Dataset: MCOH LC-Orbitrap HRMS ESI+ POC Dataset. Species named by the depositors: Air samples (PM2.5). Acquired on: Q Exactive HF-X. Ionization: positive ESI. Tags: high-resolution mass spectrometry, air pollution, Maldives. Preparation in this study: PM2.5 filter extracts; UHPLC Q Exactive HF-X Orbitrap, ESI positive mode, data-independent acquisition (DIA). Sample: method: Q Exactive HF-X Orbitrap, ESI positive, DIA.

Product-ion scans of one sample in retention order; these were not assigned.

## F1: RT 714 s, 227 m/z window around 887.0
mz=81.077 int=11
mz=87.050 int=17
mz=89.066 int=25
mz=91.060 int=10
mz=93.074 int=9
mz=95.054 int=7
mz=95.090 int=11
mz=96.925 int=9
mz=97.068 int=9
mz=100.116 int=16
mz=101.062 int=8
mz=107.087 int=9
mz=109.065 int=9
mz=111.044 int=10
mz=112.896 int=13
mz=121.101 int=8
mz=123.081 int=9
mz=128.954 int=13
mz=133.086 int=7
mz=135.081 int=8
mz=164.921 int=27
mz=180.895 int=8
mz=209.165 int=20
mz=210.149 int=30
mz=679.513 int=8
mz=769.558 int=100
mz=770.561 int=49
mz=771.564 int=12

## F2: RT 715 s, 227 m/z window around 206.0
mz=51.023 int=5
mz=53.039 int=7
mz=55.018 int=4
mz=55.055 int=23
mz=57.070 int=4
mz=59.050 int=4
mz=59.061 int=8
mz=65.039 int=9
mz=67.054 int=8
mz=69.070 int=6
mz=77.041 int=4
mz=78.999 int=4
mz=79.059 int=9
mz=81.077 int=9
mz=83.093 int=11
mz=91.060 int=15
mz=93.074 int=6
mz=95.054 int=12
mz=95.090 int=7
mz=100.116 int=100
mz=101.118 int=6
mz=105.046 int=4
mz=105.071 int=6
mz=107.087 int=5
mz=109.101 int=4
mz=115.054 int=5
mz=119.086 int=4
mz=165.978 int=5

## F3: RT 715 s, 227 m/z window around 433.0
mz=55.055 int=100
mz=57.070 int=6
mz=59.049 int=5
mz=59.061 int=7
mz=67.054 int=7
mz=69.034 int=10
mz=81.077 int=6
mz=82.073 int=14
mz=83.057 int=12
mz=83.093 int=29
mz=91.060 int=6
mz=98.100 int=5
mz=100.079 int=12
mz=100.116 int=93
mz=101.118 int=7
mz=110.060 int=5
mz=111.044 int=17
mz=155.070 int=8
mz=163.644 int=6
mz=182.154 int=21
mz=209.165 int=5
mz=210.149 int=29
mz=213.178 int=7
mz=227.176 int=14
mz=228.160 int=6
mz=242.175 int=7
mz=343.307 int=13
mz=369.240 int=5

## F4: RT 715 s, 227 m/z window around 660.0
mz=55.055 int=11
mz=59.061 int=2
mz=70.065 int=2
mz=82.073 int=3
mz=83.093 int=14
mz=85.072 int=2
mz=98.100 int=2
mz=100.079 int=6
mz=100.116 int=100
mz=101.118 int=7
mz=110.060 int=4
mz=111.044 int=11
mz=112.076 int=3
mz=117.139 int=2
mz=126.092 int=2
mz=127.087 int=3
mz=128.071 int=12
mz=139.087 int=7
mz=140.071 int=6
mz=182.154 int=47
mz=183.158 int=6
mz=192.139 int=2
mz=209.165 int=21
mz=210.149 int=33
mz=211.153 int=4
mz=226.192 int=6
mz=227.176 int=2
mz=627.433 int=2

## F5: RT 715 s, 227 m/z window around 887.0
mz=81.077 int=11
mz=87.050 int=16
mz=89.066 int=25
mz=91.060 int=9
mz=93.074 int=9
mz=95.054 int=8
mz=95.090 int=11
mz=96.925 int=8
mz=97.068 int=8
mz=100.116 int=16
mz=105.071 int=7
mz=107.087 int=8
mz=109.065 int=8
mz=111.044 int=10
mz=112.896 int=12
mz=119.086 int=8
mz=121.102 int=8
mz=123.081 int=9
mz=128.954 int=12
mz=133.101 int=7
mz=164.921 int=26
mz=180.895 int=7
mz=209.165 int=18
mz=210.150 int=25
mz=679.513 int=9
mz=769.558 int=100
mz=770.561 int=49
mz=771.564 int=13

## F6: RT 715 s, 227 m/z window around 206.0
mz=51.023 int=4
mz=53.039 int=7
mz=55.018 int=4
mz=55.055 int=24
mz=57.070 int=4
mz=59.049 int=4
mz=59.061 int=7
mz=65.039 int=8
mz=67.054 int=9
mz=69.070 int=5
mz=77.041 int=4
mz=79.059 int=9
mz=81.077 int=9
mz=83.093 int=11
mz=91.060 int=17
mz=93.074 int=6
mz=95.054 int=12
mz=95.090 int=7
mz=100.116 int=100
mz=101.118 int=7
mz=105.071 int=6
mz=107.087 int=5
mz=109.101 int=5
mz=111.044 int=4
mz=115.054 int=6
mz=119.086 int=4
mz=128.062 int=4
mz=165.978 int=5

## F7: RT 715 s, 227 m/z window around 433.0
mz=55.055 int=100
mz=56.058 int=4
mz=57.070 int=5
mz=59.061 int=7
mz=67.054 int=6
mz=69.034 int=10
mz=79.059 int=5
mz=81.077 int=6
mz=82.073 int=13
mz=83.057 int=12
mz=83.093 int=27
mz=91.060 int=7
mz=98.100 int=5
mz=100.079 int=11
mz=100.116 int=85
mz=101.118 int=5
mz=110.060 int=5
mz=111.044 int=15
mz=155.070 int=8
mz=182.154 int=17
mz=209.165 int=5
mz=210.149 int=23
mz=213.178 int=5
mz=227.176 int=10
mz=242.175 int=4
mz=337.213 int=5
mz=343.307 int=10
mz=369.239 int=5

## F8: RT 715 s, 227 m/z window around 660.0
mz=55.055 int=12
mz=59.061 int=2
mz=81.077 int=2
mz=82.073 int=2
mz=83.093 int=15
mz=85.072 int=2
mz=98.100 int=2
mz=100.079 int=6
mz=100.116 int=100
mz=101.118 int=7
mz=110.060 int=4
mz=111.044 int=13
mz=112.076 int=3
mz=117.139 int=2
mz=126.092 int=3
mz=127.087 int=3
mz=128.071 int=12
mz=139.087 int=7
mz=140.071 int=6
mz=182.154 int=48
mz=183.158 int=6
mz=192.138 int=2
mz=209.165 int=21
mz=210.149 int=33
mz=211.153 int=4
mz=226.192 int=6
mz=227.176 int=3
mz=627.433 int=2

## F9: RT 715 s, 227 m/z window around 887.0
mz=81.077 int=12
mz=87.050 int=18
mz=89.065 int=26
mz=91.059 int=10
mz=93.074 int=9
mz=95.089 int=12
mz=96.925 int=8
mz=97.068 int=8
mz=99.048 int=8
mz=100.115 int=15
mz=101.062 int=8
mz=107.087 int=9
mz=109.065 int=8
mz=111.044 int=10
mz=112.896 int=12
mz=119.086 int=9
mz=121.102 int=8
mz=123.081 int=10
mz=128.954 int=13
mz=133.086 int=9
mz=164.921 int=33
mz=180.895 int=9
mz=209.165 int=22
mz=210.149 int=32
mz=679.513 int=10
mz=769.558 int=100
mz=770.561 int=47
mz=771.565 int=13

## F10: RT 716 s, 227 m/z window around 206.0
mz=51.023 int=4
mz=53.039 int=7
mz=55.018 int=4
mz=55.055 int=24
mz=59.049 int=5
mz=59.061 int=7
mz=65.039 int=10
mz=67.054 int=9
mz=69.070 int=5
mz=71.049 int=4
mz=77.041 int=4
mz=78.999 int=4
mz=79.059 int=9
mz=81.077 int=9
mz=83.093 int=11
mz=91.060 int=18
mz=93.074 int=5
mz=95.054 int=12
mz=95.090 int=6
mz=100.116 int=100
mz=101.118 int=6
mz=105.071 int=5
mz=107.087 int=4
mz=109.101 int=4
mz=111.044 int=3
mz=115.054 int=5
mz=121.101 int=4
mz=165.978 int=5

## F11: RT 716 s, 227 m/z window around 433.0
mz=55.055 int=100
mz=56.058 int=5
mz=57.070 int=6
mz=59.061 int=7
mz=67.054 int=7
mz=69.034 int=9
mz=79.059 int=6
mz=81.077 int=5
mz=82.073 int=13
mz=83.057 int=12
mz=83.093 int=28
mz=91.060 int=7
mz=98.100 int=5
mz=100.079 int=12
mz=100.116 int=92
mz=101.118 int=6
mz=110.060 int=5
mz=111.044 int=16
mz=155.070 int=7
mz=182.154 int=19
mz=209.165 int=6
mz=210.149 int=24
mz=213.178 int=6
mz=227.176 int=13
mz=228.160 int=5
mz=242.175 int=5
mz=343.307 int=11
mz=369.239 int=5

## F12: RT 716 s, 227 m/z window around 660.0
mz=55.055 int=12
mz=59.061 int=2
mz=70.065 int=2
mz=81.077 int=2
mz=82.073 int=2
mz=83.093 int=15
mz=98.100 int=2
mz=100.079 int=6
mz=100.116 int=100
mz=101.118 int=7
mz=110.060 int=4
mz=111.044 int=13
mz=112.076 int=3
mz=117.139 int=2
mz=126.092 int=3
mz=127.087 int=3
mz=128.071 int=12
mz=139.087 int=7
mz=140.071 int=6
mz=182.154 int=47
mz=183.158 int=6
mz=192.139 int=2
mz=209.165 int=22
mz=210.149 int=35
mz=211.153 int=5
mz=226.192 int=6
mz=227.176 int=3
mz=617.465 int=3
